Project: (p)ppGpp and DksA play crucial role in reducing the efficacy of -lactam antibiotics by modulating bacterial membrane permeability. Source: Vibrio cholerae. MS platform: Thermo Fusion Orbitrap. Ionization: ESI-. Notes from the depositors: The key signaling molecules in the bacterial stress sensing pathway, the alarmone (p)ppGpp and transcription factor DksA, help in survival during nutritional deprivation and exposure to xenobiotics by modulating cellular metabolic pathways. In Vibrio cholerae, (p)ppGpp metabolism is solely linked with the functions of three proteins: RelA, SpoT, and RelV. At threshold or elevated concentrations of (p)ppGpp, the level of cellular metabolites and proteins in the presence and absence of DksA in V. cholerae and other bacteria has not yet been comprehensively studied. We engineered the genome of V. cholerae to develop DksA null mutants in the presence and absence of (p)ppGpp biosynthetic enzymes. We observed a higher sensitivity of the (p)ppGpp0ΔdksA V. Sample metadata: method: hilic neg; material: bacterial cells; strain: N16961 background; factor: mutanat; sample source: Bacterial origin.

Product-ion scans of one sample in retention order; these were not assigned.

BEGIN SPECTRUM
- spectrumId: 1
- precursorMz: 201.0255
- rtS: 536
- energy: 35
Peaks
58.0046 (22)
59.0134 (100)
61.5698 (24)
78.9304 (23)
84.3205 (27)
84.5362 (23)
171.2792 (23)
END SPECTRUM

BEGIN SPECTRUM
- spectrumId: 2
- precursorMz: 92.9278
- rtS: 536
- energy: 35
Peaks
59.0134 (92)
62.4160 (42)
63.0632 (37)
63.1256 (40)
65.0140 (100)
69.2245 (35)
END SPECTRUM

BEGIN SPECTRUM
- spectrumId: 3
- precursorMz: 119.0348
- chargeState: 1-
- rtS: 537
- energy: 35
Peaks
59.0135 (100)
END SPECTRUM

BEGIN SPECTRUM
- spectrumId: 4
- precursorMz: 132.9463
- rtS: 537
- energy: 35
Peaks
59.0135 (100)
71.0134 (28)
115.0032 (35)
END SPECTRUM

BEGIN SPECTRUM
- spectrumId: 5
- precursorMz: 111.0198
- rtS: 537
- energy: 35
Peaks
51.5152 (26)
52.3460 (27)
56.4903 (26)
61.7669 (31)
75.9777 (29)
87.8713 (31)
111.0194 (100)
END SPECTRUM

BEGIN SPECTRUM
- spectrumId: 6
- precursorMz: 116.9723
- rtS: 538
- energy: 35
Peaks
59.0134 (100)
75.0085 (34)
99.9251 (40)
END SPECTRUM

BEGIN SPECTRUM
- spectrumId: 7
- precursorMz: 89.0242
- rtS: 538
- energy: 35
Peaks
71.8449 (27)
89.0239 (100)
END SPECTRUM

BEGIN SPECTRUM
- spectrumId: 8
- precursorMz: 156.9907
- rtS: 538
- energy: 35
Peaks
59.0135 (100)
END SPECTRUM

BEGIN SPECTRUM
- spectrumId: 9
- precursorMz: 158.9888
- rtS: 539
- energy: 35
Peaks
59.0135 (100)
60.0167 (2)
60.9927 (2)
61.0176 (4)
END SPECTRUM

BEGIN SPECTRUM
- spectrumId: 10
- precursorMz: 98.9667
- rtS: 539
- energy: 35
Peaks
59.0134 (100)
60.9926 (90)
62.9649 (24)
92.0642 (20)
END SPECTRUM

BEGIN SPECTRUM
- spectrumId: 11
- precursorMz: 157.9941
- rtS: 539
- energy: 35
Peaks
59.0135 (100)
60.0168 (26)
71.8085 (2)
72.4904 (2)
END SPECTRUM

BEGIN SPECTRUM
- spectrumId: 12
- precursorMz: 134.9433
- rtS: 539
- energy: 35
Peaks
59.0133 (100)
60.0233 (52)
60.8152 (53)
69.2227 (49)
71.1062 (54)
79.6751 (55)
90.8186 (59)
95.6919 (49)
127.4066 (61)
END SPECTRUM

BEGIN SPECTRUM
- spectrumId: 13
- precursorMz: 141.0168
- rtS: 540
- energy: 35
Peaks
59.0135 (100)
END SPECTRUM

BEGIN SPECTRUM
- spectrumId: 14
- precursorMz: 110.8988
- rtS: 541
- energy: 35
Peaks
94.0241 (87)
96.0638 (73)
107.9298 (100)
END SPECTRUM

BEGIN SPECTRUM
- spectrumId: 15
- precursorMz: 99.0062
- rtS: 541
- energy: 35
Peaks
59.0134 (83)
60.9926 (100)
70.0960 (23)
76.0658 (21)
77.0058 (24)
END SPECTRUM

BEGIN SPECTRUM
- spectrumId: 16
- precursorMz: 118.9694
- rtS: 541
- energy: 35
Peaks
59.0135 (100)
END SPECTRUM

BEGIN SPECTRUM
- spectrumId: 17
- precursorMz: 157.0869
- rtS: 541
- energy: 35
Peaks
59.0135 (100)
END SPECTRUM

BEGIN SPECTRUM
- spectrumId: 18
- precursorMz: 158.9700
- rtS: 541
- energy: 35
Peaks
59.0135 (100)
60.0167 (2)
60.9926 (3)
61.0175 (5)
END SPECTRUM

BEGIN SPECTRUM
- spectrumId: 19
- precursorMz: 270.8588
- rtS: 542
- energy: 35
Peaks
59.0133 (100)
59.9565 (67)
97.9836 (62)
120.9913 (71)
136.0884 (77)
196.0018 (61)
END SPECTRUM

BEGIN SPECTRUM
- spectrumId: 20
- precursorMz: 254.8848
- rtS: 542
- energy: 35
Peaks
59.0135 (100)
70.0044 (2)
103.1168 (2)
116.9719 (3)
149.9761 (3)
149.9950 (3)
150.0015 (3)
150.0074 (3)
156.9904 (6)
234.8563 (3)
END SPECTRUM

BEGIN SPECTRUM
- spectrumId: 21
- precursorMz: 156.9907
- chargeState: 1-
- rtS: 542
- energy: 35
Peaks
59.0135 (100)
END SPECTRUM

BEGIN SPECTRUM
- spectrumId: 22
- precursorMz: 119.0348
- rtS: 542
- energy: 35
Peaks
59.0135 (100)
END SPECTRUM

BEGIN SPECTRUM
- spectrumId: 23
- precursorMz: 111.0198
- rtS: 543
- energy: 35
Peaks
55.0599 (31)
67.0211 (35)
83.0442 (35)
111.0195 (100)
END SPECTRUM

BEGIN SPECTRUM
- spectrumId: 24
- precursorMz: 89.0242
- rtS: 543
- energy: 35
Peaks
69.4277 (40)
85.9440 (40)
89.0239 (100)
END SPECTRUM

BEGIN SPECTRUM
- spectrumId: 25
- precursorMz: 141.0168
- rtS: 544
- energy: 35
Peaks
59.0135 (100)
END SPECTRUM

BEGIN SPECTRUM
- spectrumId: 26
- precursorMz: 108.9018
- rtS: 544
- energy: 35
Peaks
61.1778 (75)
64.6563 (94)
78.7257 (74)
79.5467 (80)
80.5832 (72)
98.6800 (80)
99.1181 (100)
100.1028 (92)
102.4752 (79)
END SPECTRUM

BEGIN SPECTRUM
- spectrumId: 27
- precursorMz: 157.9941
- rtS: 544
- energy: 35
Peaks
59.0135 (100)
60.0169 (28)
END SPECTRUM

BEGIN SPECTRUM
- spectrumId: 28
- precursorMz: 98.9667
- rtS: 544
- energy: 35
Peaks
51.7892 (21)
55.8830 (22)
56.5884 (21)
59.0134 (63)
59.9896 (21)
60.9926 (100)
65.2936 (23)
69.4130 (24)
75.8471 (23)
89.3934 (23)
END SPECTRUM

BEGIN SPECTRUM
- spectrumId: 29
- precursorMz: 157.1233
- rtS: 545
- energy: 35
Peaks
59.0135 (100)
END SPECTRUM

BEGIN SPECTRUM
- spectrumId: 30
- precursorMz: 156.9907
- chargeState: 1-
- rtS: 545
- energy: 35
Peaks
59.0135 (100)
END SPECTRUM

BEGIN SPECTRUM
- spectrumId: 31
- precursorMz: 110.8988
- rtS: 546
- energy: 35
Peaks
53.2010 (95)
73.1807 (99)
90.1123 (94)
104.0880 (98)
107.3494 (100)
END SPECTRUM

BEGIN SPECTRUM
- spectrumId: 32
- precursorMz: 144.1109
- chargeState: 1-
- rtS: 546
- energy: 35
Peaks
54.4254 (45)
61.9878 (100)
105.8254 (40)
110.3256 (37)
126.3644 (38)
131.5924 (35)
END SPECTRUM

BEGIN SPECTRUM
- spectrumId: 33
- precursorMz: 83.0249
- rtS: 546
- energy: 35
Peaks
51.0302 (60)
63.2199 (52)
83.0247 (100)
END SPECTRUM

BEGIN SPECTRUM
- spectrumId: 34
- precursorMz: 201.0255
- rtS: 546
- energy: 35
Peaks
50.4580 (13)
59.0135 (100)
59.4965 (16)
69.2014 (14)
85.8209 (16)
89.1449 (14)
93.5134 (14)
96.7077 (14)
159.2219 (19)
188.9308 (15)
END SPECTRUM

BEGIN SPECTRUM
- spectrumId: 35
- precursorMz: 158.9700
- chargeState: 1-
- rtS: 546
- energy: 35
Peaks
59.0135 (100)
60.0167 (4)
61.0176 (4)
END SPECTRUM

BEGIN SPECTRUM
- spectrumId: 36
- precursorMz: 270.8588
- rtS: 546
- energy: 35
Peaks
50.9295 (80)
56.9605 (98)
59.0133 (100)
82.8979 (79)
163.0075 (81)
END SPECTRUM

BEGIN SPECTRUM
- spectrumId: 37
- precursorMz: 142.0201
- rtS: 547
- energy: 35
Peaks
52.7813 (4)
54.5288 (4)
54.7736 (4)
59.0135 (100)
60.0169 (22)
89.7456 (3)
129.7005 (4)
END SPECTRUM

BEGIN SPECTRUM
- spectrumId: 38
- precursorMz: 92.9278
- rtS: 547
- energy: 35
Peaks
59.0133 (79)
64.0062 (41)
65.0139 (100)
73.0160 (41)
88.0827 (38)
END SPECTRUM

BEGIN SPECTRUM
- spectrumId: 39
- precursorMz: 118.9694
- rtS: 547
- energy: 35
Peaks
59.0135 (100)
END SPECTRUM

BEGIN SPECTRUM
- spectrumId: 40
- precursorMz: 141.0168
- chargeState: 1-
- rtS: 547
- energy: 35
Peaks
59.0135 (100)
END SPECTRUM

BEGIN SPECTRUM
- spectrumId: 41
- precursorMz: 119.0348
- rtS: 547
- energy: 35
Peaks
59.0135 (100)
END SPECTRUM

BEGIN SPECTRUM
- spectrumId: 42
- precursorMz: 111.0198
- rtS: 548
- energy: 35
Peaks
52.8153 (36)
53.0436 (35)
53.3591 (38)
64.7759 (41)
80.3376 (35)
82.1202 (40)
98.7950 (35)
105.1199 (37)
111.0194 (100)
END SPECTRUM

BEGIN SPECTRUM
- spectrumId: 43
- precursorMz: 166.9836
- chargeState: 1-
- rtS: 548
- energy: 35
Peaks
51.9878 (30)
62.0720 (32)
120.9413 (43)
135.9962 (31)
138.9517 (72)
148.9724 (100)
166.9834 (73)
END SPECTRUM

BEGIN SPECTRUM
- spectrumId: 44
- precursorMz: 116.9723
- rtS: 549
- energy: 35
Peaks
54.0296 (30)
59.0133 (100)
66.0820 (26)
77.1079 (28)
END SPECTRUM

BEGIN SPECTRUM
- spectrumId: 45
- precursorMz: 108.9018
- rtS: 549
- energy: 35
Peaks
56.2282 (100)
71.6142 (82)
75.4997 (83)
93.3297 (87)
96.5533 (83)
105.9547 (83)
END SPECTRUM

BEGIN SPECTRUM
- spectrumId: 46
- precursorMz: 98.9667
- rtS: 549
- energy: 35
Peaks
52.5307 (19)
53.1949 (22)
59.0133 (53)
60.1566 (20)
60.6525 (19)
60.9928 (100)
72.1110 (20)
76.4286 (22)
82.0100 (20)
82.4029 (19)
END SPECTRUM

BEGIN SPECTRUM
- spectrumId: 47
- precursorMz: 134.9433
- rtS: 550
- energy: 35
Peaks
59.0134 (100)
62.0498 (36)
85.1158 (34)
93.9438 (34)
95.8851 (33)
115.1404 (36)
END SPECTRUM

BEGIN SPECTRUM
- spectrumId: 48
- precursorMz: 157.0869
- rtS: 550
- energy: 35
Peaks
59.0135 (100)
END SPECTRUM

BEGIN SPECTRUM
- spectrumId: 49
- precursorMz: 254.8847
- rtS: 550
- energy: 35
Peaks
59.0135 (100)
110.9685 (2)
111.0343 (3)
116.9719 (3)
144.9931 (3)
149.9992 (4)
156.9905 (5)
175.9400 (2)
194.0724 (3)
END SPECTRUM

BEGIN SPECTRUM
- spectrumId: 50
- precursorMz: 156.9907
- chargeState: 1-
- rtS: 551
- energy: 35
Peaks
59.0135 (100)
END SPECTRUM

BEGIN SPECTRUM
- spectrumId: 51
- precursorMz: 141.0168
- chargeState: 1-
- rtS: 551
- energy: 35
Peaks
59.0135 (100)
END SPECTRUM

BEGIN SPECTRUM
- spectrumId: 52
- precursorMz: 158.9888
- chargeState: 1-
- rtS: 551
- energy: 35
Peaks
59.0135 (100)
60.0168 (2)
61.0176 (5)
END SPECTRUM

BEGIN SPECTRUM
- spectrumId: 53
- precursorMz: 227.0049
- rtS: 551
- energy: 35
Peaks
59.0135 (100)
63.0649 (7)
166.9833 (18)
END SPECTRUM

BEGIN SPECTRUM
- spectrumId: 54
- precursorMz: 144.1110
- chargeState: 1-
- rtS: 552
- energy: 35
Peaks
61.9879 (100)
109.0916 (51)
139.9463 (49)
END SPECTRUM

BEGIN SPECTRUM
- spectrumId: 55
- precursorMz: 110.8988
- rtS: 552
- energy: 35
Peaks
56.4273 (100)
57.2173 (79)
57.4540 (81)
57.8482 (89)
79.9070 (80)
80.0702 (85)
90.4911 (81)
103.6557 (88)
END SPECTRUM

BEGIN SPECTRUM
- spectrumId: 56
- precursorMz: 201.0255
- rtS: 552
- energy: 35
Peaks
59.0135 (100)
62.0808 (15)
73.0710 (13)
73.0845 (15)
82.8691 (14)
121.0054 (14)
127.0224 (16)
196.9076 (16)
END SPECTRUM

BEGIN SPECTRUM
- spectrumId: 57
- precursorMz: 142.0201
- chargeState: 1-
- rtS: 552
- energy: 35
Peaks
53.0482 (4)
59.0135 (100)
60.0167 (15)
113.9391 (4)
125.0857 (4)
END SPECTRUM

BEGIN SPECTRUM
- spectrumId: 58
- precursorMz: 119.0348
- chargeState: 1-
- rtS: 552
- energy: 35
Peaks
59.0135 (100)
END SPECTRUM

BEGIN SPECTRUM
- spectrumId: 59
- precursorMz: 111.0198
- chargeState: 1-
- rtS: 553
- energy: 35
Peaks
76.1282 (38)
84.1283 (48)
84.7539 (35)
92.1934 (37)
109.2931 (35)
111.0192 (100)
END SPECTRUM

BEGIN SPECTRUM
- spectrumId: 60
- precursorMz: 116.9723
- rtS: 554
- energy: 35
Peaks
52.2845 (32)
58.4823 (30)
59.0133 (100)
62.1393 (41)
72.5749 (38)
88.1063 (38)
97.2022 (36)
99.9254 (42)
115.2970 (36)
END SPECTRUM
